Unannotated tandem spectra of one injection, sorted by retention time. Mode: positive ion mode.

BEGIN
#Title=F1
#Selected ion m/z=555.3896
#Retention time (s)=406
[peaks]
89.0595/28
133.0862/36
177.1109/26
205.1059/21
227.2005/1000
228.2043/139
255.2321/114
257.2280/36
509.3695/35
553.3335/56
555.3910/166
END

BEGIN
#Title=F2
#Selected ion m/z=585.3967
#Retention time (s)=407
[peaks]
89.0609/28
95.0842/25
133.0882/79
135.1154/27
175.1455/29
177.1122/45
187.1499/33
227.2010/183
228.2058/71
232.1387/33
255.2319/102
256.2352/34
285.2584/31
405.2994/29
451.2995/27
462.2871/63
521.3195/27
522.3254/66
523.3165/31
582.3334/230
583.3393/117
585.3973/1000
END

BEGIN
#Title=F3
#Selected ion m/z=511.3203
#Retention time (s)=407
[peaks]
83.0846/25
89.0606/95
117.0923/37
133.0856/134
166.0930/24
175.1330/48
177.1133/90
178.1141/23
205.1064/20
210.1200/41
211.2060/31
227.2008/797
228.2048/126
233.1702/29
255.2325/778
256.2348/102
283.1763/21
465.3418/52
466.3447/26
500.3289/71
509.3093/52
511.3180/1000
END

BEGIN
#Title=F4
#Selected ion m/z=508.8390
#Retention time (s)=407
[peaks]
89.0595/72
133.0871/101
177.1141/55
188.1041/40
227.2002/1000
228.2041/121
255.2319/671
256.2354/161
387.2527/30
447.2719/26
465.3435/22
500.3340/45
500.8357/31
506.3228/31
507.2945/85
END

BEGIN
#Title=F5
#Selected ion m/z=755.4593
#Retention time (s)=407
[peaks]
89.0602/54
121.1005/37
133.0892/32
145.1043/34
147.1175/43
157.1214/54
227.2013/72
325.2741/61
453.3018/53
513.3215/70
573.3444/78
633.3649/81
634.3613/70
693.3833/202
694.3823/36
695.3855/42
751.4362/47
751.4908/64
752.4323/102
752.5013/59
753.4032/1000
755.4564/839
END

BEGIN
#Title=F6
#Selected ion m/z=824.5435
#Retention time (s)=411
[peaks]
255.2310/33
256.2337/25
595.3344/22
820.5919/27
821.5930/14
824.5439/1000
END

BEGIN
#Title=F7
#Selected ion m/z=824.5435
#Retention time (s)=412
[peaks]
255.2306/33
256.2354/25
257.2399/13
595.3311/23
820.5906/20
821.5954/14
824.5435/1000
END

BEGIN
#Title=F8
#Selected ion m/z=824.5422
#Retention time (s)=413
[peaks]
255.2316/32
256.2358/25
257.2377/16
595.3277/27
820.5920/22
824.5435/1000
END

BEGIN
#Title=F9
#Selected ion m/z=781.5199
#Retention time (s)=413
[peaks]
779.5138/1000
781.5205/104
END

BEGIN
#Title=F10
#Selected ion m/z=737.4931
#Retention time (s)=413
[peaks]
735.4871/1000
737.4928/104
END

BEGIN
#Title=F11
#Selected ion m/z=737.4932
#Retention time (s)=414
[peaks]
735.4871/1000
737.4943/104
END

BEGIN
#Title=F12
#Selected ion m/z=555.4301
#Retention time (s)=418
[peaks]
89.0601/32
133.0856/23
255.2322/1000
256.2355/182
537.4001/170
538.4014/57
555.4297/73
END

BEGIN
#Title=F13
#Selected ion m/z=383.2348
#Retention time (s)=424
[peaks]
85.0973/29
117.0521/25
205.1918/34
219.1390/38
230.2158/40
271.1327/29
291.2263/32
293.1956/53
301.9716/24
323.1319/53
355.3621/28
378.9547/27
381.2255/28
381.2632/153
383.2398/1000
END

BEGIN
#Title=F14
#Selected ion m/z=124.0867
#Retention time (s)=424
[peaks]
82.0682/53
124.0864/1000
END

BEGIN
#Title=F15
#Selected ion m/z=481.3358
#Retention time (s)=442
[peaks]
80.0572/23
89.0604/180
133.0857/164
134.0883/24
155.0992/30
177.1116/43
221.1398/23
283.2639/1000
284.2674/162
285.2713/38
END

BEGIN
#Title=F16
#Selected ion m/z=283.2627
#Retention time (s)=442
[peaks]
83.0497/455
85.1026/364
208.8832/291
225.2233/509
241.2702/400
242.2833/1000
258.2783/291
281.2402/600
END

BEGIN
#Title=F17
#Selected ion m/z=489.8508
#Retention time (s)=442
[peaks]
85.1045/23
89.0595/49
131.0697/25
133.0886/77
177.1098/51
188.1062/23
210.1197/35
239.2354/92
254.1450/22
255.2324/56
283.2629/1000
284.2651/198
285.2680/34
377.2121/21
488.2446/22
488.2969/91
END

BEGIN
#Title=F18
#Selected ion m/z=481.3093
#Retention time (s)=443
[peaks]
87.0425/19
89.0596/107
131.0685/21
133.0855/105
177.1129/90
199.1320/13
221.1390/31
239.2380/21
265.1618/15
283.2638/562
284.2679/114
481.3079/1000
END

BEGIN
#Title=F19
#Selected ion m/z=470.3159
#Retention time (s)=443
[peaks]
81.0693/23
83.0846/24
85.1035/31
89.0610/132
95.0850/56
97.1018/33
109.1014/28
133.0860/43
177.1134/23
188.1040/49
210.1234/22
239.2388/79
240.2366/26
283.2623/1000
284.2657/146
285.2617/25
467.2853/31
470.3214/160
END

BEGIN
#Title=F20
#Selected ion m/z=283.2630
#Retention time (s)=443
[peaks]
97.0996/91
99.0457/78
123.1136/81
137.1310/81
155.1069/58
163.1490/78
177.1034/94
193.1554/107
196.1145/81
200.8653/52
259.8792/78
281.2106/78
283.2660/1000
END

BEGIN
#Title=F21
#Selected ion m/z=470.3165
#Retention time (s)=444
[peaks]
85.0991/47
89.0580/97
95.0855/45
133.0870/28
144.0785/36
166.0911/61
177.1100/32
188.1014/28
232.1305/53
239.2367/142
283.2636/1000
284.2698/215
325.1974/32
329.2290/26
351.2096/30
377.2134/71
397.2614/26
421.2303/26
453.3160/35
467.2852/33
467.5476/32
470.3177/81
END

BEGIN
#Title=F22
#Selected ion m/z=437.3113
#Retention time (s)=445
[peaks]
80.0540/28
83.0869/62
89.0590/202
95.0849/41
98.9829/130
111.0723/31
118.0916/31
133.0851/219
135.1227/28
141.1608/25
159.0982/27
177.1115/189
178.1147/50
218.0952/28
239.2370/157
283.2635/1000
284.2170/31
284.2682/129
377.2693/34
423.3517/29
434.2699/34
435.3100/38
END

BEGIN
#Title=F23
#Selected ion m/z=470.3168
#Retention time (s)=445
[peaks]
81.0710/51
85.0994/39
89.0616/115
133.0881/84
134.0880/38
135.0798/43
144.0755/46
155.0988/43
172.1362/38
178.1701/38
188.1068/40
192.1833/40
221.1247/42
236.7302/49
239.2382/159
254.1321/46
283.2619/1000
284.2689/293
307.2206/69
351.2025/39
458.2820/40
467.3159/72
END

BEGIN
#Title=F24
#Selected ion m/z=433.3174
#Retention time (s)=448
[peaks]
85.1051/39
98.9840/267
103.0489/42
137.1319/44
141.1238/30
169.0330/25
172.9946/21
255.2315/1000
256.1910/35
256.2361/295
283.2276/57
283.2621/86
354.2943/23
361.0202/25
374.1840/27
END

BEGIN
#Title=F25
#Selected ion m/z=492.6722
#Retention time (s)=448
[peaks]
87.0475/70
102.0678/142
131.0693/62
133.0851/338
153.1604/72
155.0994/173
162.1343/85
177.0830/75
177.1117/263
199.1293/167
221.1376/255
239.1453/93
248.2355/62
255.2350/729
256.2420/167
265.2552/62
291.2625/64
308.2044/64
309.2785/1000
310.2924/70
313.2355/64
369.3080/77
END

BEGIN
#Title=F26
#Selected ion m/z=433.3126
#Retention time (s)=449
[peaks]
98.9821/347
103.0518/41
109.1012/48
117.0709/75
139.1515/75
167.0997/39
182.1033/33
201.0229/31
213.0084/44
253.9677/41
255.2324/1000
256.2315/239
268.1722/35
283.2636/268
298.2849/52
324.3201/33
381.3553/54
384.9116/31
398.3658/44
431.3190/102
END

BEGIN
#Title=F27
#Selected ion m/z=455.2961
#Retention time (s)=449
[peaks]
80.0541/67
98.9850/45
123.1143/107
124.0831/118
143.0701/79
160.9386/62
189.1006/96
289.2847/51
395.3048/51
395.7413/146
412.2829/48
427.1891/48
435.3319/67
452.5147/76
453.3260/56
453.5207/65
455.2964/1000
END

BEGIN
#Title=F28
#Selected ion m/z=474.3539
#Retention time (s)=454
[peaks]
87.0430/46
103.0738/47
140.1130/36
179.0883/46
215.1268/36
233.1708/40
248.9063/31
255.2403/29
260.7328/36
283.1631/34
283.2637/1000
284.2668/126
285.2698/71
304.1843/35
309.2422/30
309.2821/44
345.1748/33
435.3401/30
453.3108/52
471.3302/96
472.3148/40
472.3540/45
END

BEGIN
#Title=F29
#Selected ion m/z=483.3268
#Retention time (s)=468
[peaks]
80.0559/37
81.0688/25
86.0615/20
121.0989/27
125.1310/30
131.0659/23
133.0838/53
137.1044/28
149.1351/26
165.1600/20
209.1344/21
261.1372/33
271.2301/23
325.2892/20
333.1463/30
366.9789/34
402.3238/23
421.3072/21
431.7787/29
467.2856/25
481.3508/1000
483.3274/283
END

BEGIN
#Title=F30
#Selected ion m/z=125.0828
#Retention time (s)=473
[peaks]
80.0484/101
83.0608/231
112.9717/196
125.0855/1000
END

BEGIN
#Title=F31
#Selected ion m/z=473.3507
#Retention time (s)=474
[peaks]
89.0631/211
117.0950/127
133.0877/249
134.0876/62
137.1313/62
173.1556/70
175.0908/89
177.1131/360
199.1709/156
221.1404/68
227.2050/197
283.2659/487
284.2625/62
309.3348/67
311.2959/1000
312.3003/262
313.2932/62
324.3268/171
335.2959/65
470.3163/92
470.3554/190
471.3714/89
END

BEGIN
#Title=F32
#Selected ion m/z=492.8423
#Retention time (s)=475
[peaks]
89.0597/228
95.0862/21
117.0906/30
133.0856/176
177.1127/126
221.1343/53
267.2691/49
283.2668/26
297.2791/31
311.2473/44
311.2941/1000
312.2995/221
343.7589/21
END

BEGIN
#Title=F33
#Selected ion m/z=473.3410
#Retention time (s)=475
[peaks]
87.0455/21
89.0598/235
117.0901/43
133.0853/258
155.1017/22
177.1118/223
221.1412/27
222.1418/20
227.1996/24
265.1633/23
267.2687/35
283.2618/27
311.2940/1000
312.2977/168
313.3002/35
END

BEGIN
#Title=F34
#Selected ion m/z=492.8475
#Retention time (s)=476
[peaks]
87.0438/22
89.0596/140
95.0842/52
121.1006/25
126.9172/21
133.0854/105
134.0881/21
144.0801/25
177.1125/143
199.1237/28
199.1693/26
219.1166/21
235.1478/25
239.1756/32
265.1711/43
267.2670/36
283.2563/25
311.2940/1000
312.2969/137
353.2198/38
397.2345/24
421.2352/23
END

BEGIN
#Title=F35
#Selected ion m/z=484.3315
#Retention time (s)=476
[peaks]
85.1018/32
89.0589/52
95.0879/47
109.1019/32
133.0926/22
144.0777/53
166.0882/87
177.1152/65
188.1071/50
197.1080/22
210.1110/29
221.1324/26
240.8918/24
267.2727/49
309.2646/22
311.2950/1000
312.2963/275
351.2028/31
377.2900/29
464.4012/52
481.3482/26
482.3556/41
END

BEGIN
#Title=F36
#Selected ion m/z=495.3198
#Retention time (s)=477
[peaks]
81.0298/36
87.0466/28
89.0605/150
133.0832/124
155.0125/30
155.0817/32
157.1212/29
171.1362/49
175.0980/33
177.1149/65
258.1175/28
267.2699/46
278.0047/29
280.2171/39
311.2926/559
312.3002/117
351.7022/42
371.2155/29
401.3552/29
429.7460/34
459.2045/32
495.3229/1000
END

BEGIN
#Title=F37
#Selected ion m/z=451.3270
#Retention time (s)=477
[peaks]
85.1031/29
87.0478/48
89.0601/226
99.1155/54
102.0666/40
123.1197/54
124.0806/54
133.0871/229
175.0982/82
177.1103/95
183.1758/54
221.1375/117
243.1479/30
267.2675/52
283.1909/30
311.2941/1000
312.2976/181
314.8570/30
318.1953/29
415.2751/30
416.2556/37
448.7859/32
END

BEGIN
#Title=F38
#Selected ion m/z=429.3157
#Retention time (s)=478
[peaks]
83.0843/67
89.0599/171
96.0880/36
97.1030/38
111.1152/46
133.0851/407
134.0899/38
137.1336/50
155.1013/91
177.1097/128
219.1236/46
221.1347/84
227.2017/61
265.1629/61
267.2644/77
309.1897/45
311.2949/1000
312.3020/106
313.2441/41
313.3039/57
426.7771/66
427.3050/45
END

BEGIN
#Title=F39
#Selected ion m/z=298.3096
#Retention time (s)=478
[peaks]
136.0665/63
163.1129/51
185.1350/47
201.1548/43
231.8920/51
256.2684/235
257.2702/115
258.1607/36
275.2646/38
279.1417/36
298.3130/1000
END

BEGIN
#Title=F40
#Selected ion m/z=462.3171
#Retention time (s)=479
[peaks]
89.0608/48
91.0728/25
111.1108/24
133.0855/90
160.1254/26
169.1974/25
171.1590/26
182.1107/21
183.1960/26
210.1161/30
227.1943/23
248.2474/41
283.1809/24
283.2625/1000
284.2644/273
285.2744/69
309.2835/26
311.2978/200
312.3008/59
313.3216/29
321.7094/33
376.1974/24
END

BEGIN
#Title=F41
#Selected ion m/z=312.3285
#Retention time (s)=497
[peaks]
81.0701/46
107.0871/36
185.1343/36
191.1732/41
201.1622/35
229.1028/58
268.2707/46
270.2781/79
273.7498/60
295.2841/30
312.3242/1000
END

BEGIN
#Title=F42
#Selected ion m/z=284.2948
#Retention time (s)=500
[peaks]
89.0604/99
133.0842/105
133.9749/89
135.1208/115
240.1643/82
268.2230/95
282.1956/86
284.2966/1000
END

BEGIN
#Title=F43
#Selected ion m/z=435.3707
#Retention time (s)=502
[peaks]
82.0686/41
85.0980/38
98.9843/1000
99.0280/23
99.9865/70
116.9939/105
118.0933/44
140.0065/24
163.1391/32
182.9806/44
191.1770/37
196.9909/25
267.1713/111
268.0887/30
283.2505/54
309.1768/23
311.3000/28
393.3019/76
394.3056/36
404.8424/41
415.3019/25
433.3046/56
END

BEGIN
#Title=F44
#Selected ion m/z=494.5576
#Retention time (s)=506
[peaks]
112.1239/70
149.1312/68
177.1718/55
195.0074/57
199.1737/77
206.0850/62
221.2215/36
249.1758/68
267.1720/106
317.2885/36
325.3153/55
339.3279/53
373.3561/45
376.3697/51
377.3400/72
420.3742/38
433.3281/102
491.3668/57
492.5603/40
494.5598/1000
END

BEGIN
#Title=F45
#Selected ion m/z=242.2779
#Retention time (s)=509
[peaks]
85.1023/1000
179.1794/750
208.2049/589
220.7897/607
END

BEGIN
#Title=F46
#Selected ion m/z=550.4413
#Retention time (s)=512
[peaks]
81.0697/45
103.0757/37
117.0922/51
131.0736/53
145.0960/61
157.1126/43
171.0741/51
176.1382/38
213.1644/51
227.2045/87
234.2356/38
279.9466/38
282.2753/72
283.2860/69
311.2943/1000
312.2980/126
339.3225/138
340.3290/91
443.3772/47
488.4391/46
535.5410/47
550.4365/89
END

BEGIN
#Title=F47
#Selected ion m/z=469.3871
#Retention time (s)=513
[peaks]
87.9802/7
98.9852/6
113.0946/7
119.0514/7
132.0848/6
177.1699/11
231.1992/6
235.2117/6
239.1422/6
270.2504/12
284.1156/7
299.1450/6
415.6517/10
445.4378/6
466.2866/12
466.3667/6
466.5352/119
467.2699/8
467.3363/56
467.4738/8
467.5370/52
469.3867/1000
END

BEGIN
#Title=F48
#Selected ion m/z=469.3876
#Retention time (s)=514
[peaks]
115.0666/14
163.1426/16
243.2828/20
254.1537/18
269.1105/14
288.0544/18
295.2263/16
302.2415/18
321.9364/18
322.7213/18
349.3460/15
371.1098/23
402.7279/15
403.1571/16
422.3539/15
452.3739/19
466.4812/15
466.5295/224
467.2392/31
467.3411/111
467.5337/109
469.3845/1000
END

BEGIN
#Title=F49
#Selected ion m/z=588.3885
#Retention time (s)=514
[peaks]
86.0584/130
115.1134/172
117.0889/220
121.0976/50
133.0877/57
157.1231/82
173.1558/85
175.1348/106
177.1145/46
199.1714/67
203.1512/51
227.2014/710
228.2010/130
255.2315/82
256.2423/66
311.2953/92
345.3481/100
408.3596/56
585.4311/171
585.9066/170
586.4095/217
588.3842/1000
END

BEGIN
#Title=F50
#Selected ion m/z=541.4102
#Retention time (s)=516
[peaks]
87.0454/36
117.0929/70
190.1671/39
206.8819/58
215.1486/42
223.0586/38
227.2021/213
228.2073/38
256.2429/50
282.2816/88
283.2798/83
303.3001/47
319.1469/52
399.8896/45
410.1354/41
425.7935/42
523.0101/55
538.5372/69
539.3979/55
539.4421/64
539.6285/50
541.4085/1000
END

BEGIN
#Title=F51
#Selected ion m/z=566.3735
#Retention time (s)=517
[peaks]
109.1023/44
117.0912/49
133.0191/49
133.0838/33
155.1845/34
201.1285/36
227.2011/432
228.2025/43
255.2337/92
256.2437/42
282.2832/44
284.8275/35
309.2794/50
310.3123/47
311.3126/44
341.1957/34
478.8184/36
548.2455/35
563.3712/37
563.8862/92
564.4199/42
566.3755/1000
END

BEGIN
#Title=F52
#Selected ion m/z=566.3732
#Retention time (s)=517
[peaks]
85.0975/24
95.0851/49
117.0927/26
137.1297/28
175.1284/40
199.1660/51
209.1062/26
227.1709/31
227.1987/314
228.2033/25
282.2793/63
283.1890/28
283.2817/51
299.2920/31
304.8336/29
310.3041/47
311.3002/41
546.3182/26
563.3638/25
563.8903/56
564.3964/60
566.3732/1000
END

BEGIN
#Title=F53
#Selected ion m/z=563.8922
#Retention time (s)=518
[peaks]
115.1131/136
163.1455/147
169.8155/99
177.1077/107
183.1778/103
227.2003/1000
228.0531/132
228.2069/279
255.2310/121
281.2981/103
282.2768/177
283.2661/184
301.7072/136
311.2881/221
328.1997/103
364.8434/103
501.2233/129
523.6638/107
556.6595/103
558.4031/118
561.3246/202
563.8990/456
END

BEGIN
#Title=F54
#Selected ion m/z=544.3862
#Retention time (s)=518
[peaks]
89.0603/123
99.0778/70
117.0919/128
133.0875/258
175.1314/70
177.1110/67
183.1742/63
186.1112/84
199.1687/114
215.1496/91
221.0733/63
227.1989/1000
228.1992/111
244.1727/95
255.2393/74
267.8430/102
271.2229/63
302.7134/79
311.2918/137
441.2717/74
541.4147/132
542.4144/104
END

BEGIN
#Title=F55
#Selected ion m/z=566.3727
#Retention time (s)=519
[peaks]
89.0576/73
115.0774/57
117.0913/109
171.1359/80
227.2016/292
239.1522/66
281.2954/90
282.2808/144
284.2756/92
310.3070/163
313.1592/130
330.3245/76
404.1950/59
447.3477/61
461.8229/61
486.1072/73
497.8244/78
537.9785/83
563.3680/146
563.4317/80
564.6422/59
566.3718/1000
END

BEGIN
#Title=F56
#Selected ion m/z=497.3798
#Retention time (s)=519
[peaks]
87.0472/58
98.9829/163
111.1121/43
125.1296/37
149.1310/38
177.1086/41
227.1991/38
267.1649/41
317.3318/44
319.3447/51
353.0762/34
378.3987/32
394.4024/37
417.2992/34
421.3491/35
435.3604/109
475.3568/57
476.4028/46
477.4677/34
494.5638/583
495.5694/431
497.3811/1000
END

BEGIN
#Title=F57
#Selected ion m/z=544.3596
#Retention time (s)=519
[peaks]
85.1019/40
171.1393/76
186.1199/38
199.0956/52
224.1401/43
226.1427/38
227.2006/316
228.2119/52
283.2621/38
325.2954/36
326.3129/46
332.1024/52
334.1944/48
391.2617/38
400.7598/43
418.3054/86
429.2893/86
442.7900/41
510.4345/40
537.9882/73
542.3886/92
544.3619/1000
END

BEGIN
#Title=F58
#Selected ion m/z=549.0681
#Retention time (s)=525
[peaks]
81.0362/216
99.0817/222
117.0921/661
146.1104/222
159.1414/185
175.1323/457
199.1712/1000
204.1539/173
207.2053/185
211.0447/185
227.1998/451
228.2029/340
233.1729/531
234.2157/167
255.2219/198
282.2844/290
295.1672/204
296.2523/161
311.2946/321
338.1502/173
341.3384/216
350.2697/167
END

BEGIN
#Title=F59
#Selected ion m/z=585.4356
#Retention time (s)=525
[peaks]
115.0568/34
117.0521/34
117.0873/52
118.0910/43
133.0922/84
150.1381/31
151.1470/38
175.1314/68
213.1533/38
283.2828/30
284.2599/32
311.2263/30
330.2708/47
345.3570/67
346.3550/35
434.2982/38
510.3791/41
558.0168/37
565.4288/30
583.4036/117
583.4565/82
585.4344/1000
END

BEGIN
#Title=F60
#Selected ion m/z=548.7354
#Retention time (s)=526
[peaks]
108.0894/82
117.0911/605
118.0938/90
146.1049/143
152.0149/98
165.1667/74
166.1257/70
171.1351/78
175.1331/636
199.1687/824
200.1757/110
227.2012/1000
228.2019/96
229.2083/74
233.1787/121
282.2805/82
297.2747/86
302.6688/70
303.6964/68
311.2987/65
312.2957/112
431.3426/65
END

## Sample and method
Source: Homo sapiens
Instrument: maXis
Study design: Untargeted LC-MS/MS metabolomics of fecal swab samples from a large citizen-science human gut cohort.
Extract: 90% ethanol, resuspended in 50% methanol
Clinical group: unhealthy (not otherwise specified)
Material: feces
Title: AmericanGut3K dataset
